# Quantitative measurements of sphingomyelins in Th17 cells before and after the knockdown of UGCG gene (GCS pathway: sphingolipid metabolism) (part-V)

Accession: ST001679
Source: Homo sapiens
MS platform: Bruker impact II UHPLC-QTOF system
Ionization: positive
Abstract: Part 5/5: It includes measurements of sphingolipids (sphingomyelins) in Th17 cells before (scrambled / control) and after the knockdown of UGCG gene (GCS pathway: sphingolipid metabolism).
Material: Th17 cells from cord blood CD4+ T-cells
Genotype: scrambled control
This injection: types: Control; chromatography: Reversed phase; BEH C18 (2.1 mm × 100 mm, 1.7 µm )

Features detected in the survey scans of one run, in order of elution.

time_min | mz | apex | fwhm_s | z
6.13 | 495.437 | 2.3e3 | 5 | -
6.13 | 530.473 | 2.1e3 | 4 | -
6.13 | 762.548 | 1.9e3 | 5 | 1
6.13 | 854.468 | 1.6e3 | 3 | -
6.13 | 793.357 | 1.5e3 | 4 | -
6.13 | 972.673 | 1.3e3 | 4 | 1
6.13 | 452.391 | 1.2e3 | 15 | -
6.13 | 285.240 | 9.7e2 | 6 | -
6.14 | 1363.835 | 4.7e3 | 4 | 1
6.14 | 1325.881 | 4.5e3 | 3 | 1
6.14 | 707.487 | 3.4e3 | 4 | -
6.14 | 556.489 | 3.3e3 | 7 | 1
6.14 | 848.662 | 3.0e3 | 5 | 1
6.14 | 833.297 | 3.0e3 | 4 | 1
6.14 | 793.407 | 2.7e3 | 4 | 1
6.14 | 821.438 | 2.6e3 | 5 | 1
6.14 | 1387.801 | 2.5e3 | 3 | 1
6.14 | 778.550 | 2.1e3 | 4 | -
6.14 | 807.423 | 1.4e3 | 4 | -
6.14 | 753.417 | 1.3e3 | 4 | -
6.14 | 521.452 | 1.2e3 | 8 | -
6.14 | 663.687 | 1.2e3 | 3 | -
6.14 | 371.358 | 1.0e3 | 5 | -
6.14 | 824.272 | 1.0e3 | 3 | 3
6.14 | 833.645 | 1.0e3 | 3 | -
6.14 | 664.573 | 9.9e2 | 3 | -
6.14 | 783.424 | 7.2e3 | 4 | 1
6.14 | 725.371 | 6.1e3 | 5 | 1
6.14 | 702.583 | 4.3e3 | 4 | -
6.14 | 1347.862 | 3.8e3 | 3 | 1
6.14 | 694.491 | 3.3e3 | 4 | 1
6.14 | 825.266 | 2.4e3 | 5 | 1
6.14 | 834.216 | 2.1e3 | 5 | 1
6.14 | 540.443 | 1.3e3 | 24 | -
6.14 | 818.559 | 1.2e3 | 7 | -
6.14 | 600.464 | 1.1e3 | 19 | -
6.14 | 225.205 | 1.0e3 | 5 | -
6.15 | 823.268 | 1.9e3 | 5 | 3
6.15 | 670.474 | 1.4e3 | 4 | -
6.15 | 749.532 | 1.1e3 | 3 | -
6.15 | 552.406 | 1.0e3 | 5 | -
6.16 | 766.566 | 6.6e3 | 10 | 1
6.16 | 731.536 | 4.7e3 | 6 | -
6.16 | 718.471 | 3.6e3 | 5 | 1
6.16 | 712.464 | 2.5e3 | 4 | 1
6.16 | 736.429 | 1.8e3 | 7 | 1
6.16 | 533.489 | 1.7e3 | 5 | -
6.16 | 809.509 | 1.4e3 | 7 | -
6.16 | 885.634 | 1.2e3 | 6 | 2
6.16 | 496.417 | 1.2e3 | 24 | -
6.16 | 859.596 | 9.6e2 | 2 | -
6.17 | 593.413 | 1.0e4 | 4 | 1
6.17 | 806.506 | 4.9e3 | 10 | 1
6.17 | 591.531 | 2.8e3 | 9 | 1
6.17 | 678.502 | 2.4e3 | 5 | 1
6.17 | 412.069 | 1.3e3 | 20 | -
6.17 | 854.450 | 1.2e3 | 2 | -
6.18 | 655.562 | 7.5e3 | 5 | 1
6.18 | 587.460 | 2.7e3 | 3 | -
6.18 | 880.388 | 1.7e3 | 3 | -
6.18 | 878.389 | 1.4e3 | 3 | -
6.18 | 521.392 | 1.3e3 | 3 | -
6.18 | 261.100 | 1.0e3 | 4 | -
6.18 | 613.477 | 9.9e2 | 2 | -
6.18 | 290.054 | 9.6e2 | 6 | -
6.19 | 872.517 | 7.0e3 | 4 | 1
6.19 | 561.445 | 2.3e3 | 7 | -
6.19 | 582.505 | 2.3e3 | 8 | -
6.19 | 563.536 | 1.8e3 | 5 | -
6.19 | 638.471 | 1.4e3 | 51 | -
6.19 | 608.520 | 1.4e3 | 6 | -
6.19 | 310.232 | 1.3e3 | 4 | -
6.19 | 579.420 | 1.3e3 | 3 | -
6.19 | 584.469 | 1.2e3 | 20 | -
6.19 | 890.420 | 1.2e3 | 7 | -
6.19 | 650.435 | 1.1e3 | 5 | -
6.19 | 644.489 | 1.1e3 | 4 | -
6.19 | 230.209 | 1.1e3 | 5 | -
6.19 | 382.104 | 1.1e3 | 4 | -
6.20 | 619.429 | 7.8e3 | 5 | 1
6.20 | 603.452 | 3.1e3 | 5 | -
6.20 | 694.630 | 2.5e3 | 4 | 1
6.20 | 900.563 | 1.6e3 | 3 | -
6.20 | 643.396 | 1.3e3 | 4 | -
6.20 | 864.124 | 1.1e3 | 6 | 2
6.20 | 968.548 | 1.0e3 | 2 | -
6.20 | 532.436 | 8.7e3 | 4 | 1
6.20 | 789.761 | 4.8e3 | 4 | -
6.20 | 624.515 | 3.6e3 | 8 | 1
6.20 | 916.503 | 2.8e3 | 3 | 1
6.20 | 645.444 | 2.7e3 | 4 | 1
6.20 | 948.412 | 1.7e3 | 3 | -
6.20 | 946.412 | 1.7e3 | 3 | -
6.20 | 924.395 | 1.4e3 | 2 | -
6.20 | 818.597 | 1.4e3 | 4 | -
6.20 | 932.476 | 1.3e3 | 2 | -
6.21 | 934.508 | 9.5e3 | 3 | 1
6.21 | 598.500 | 9.1e3 | 7 | 1
6.21 | 790.767 | 8.3e3 | 4 | 1
6.21 | 890.487 | 7.3e3 | 3 | 1
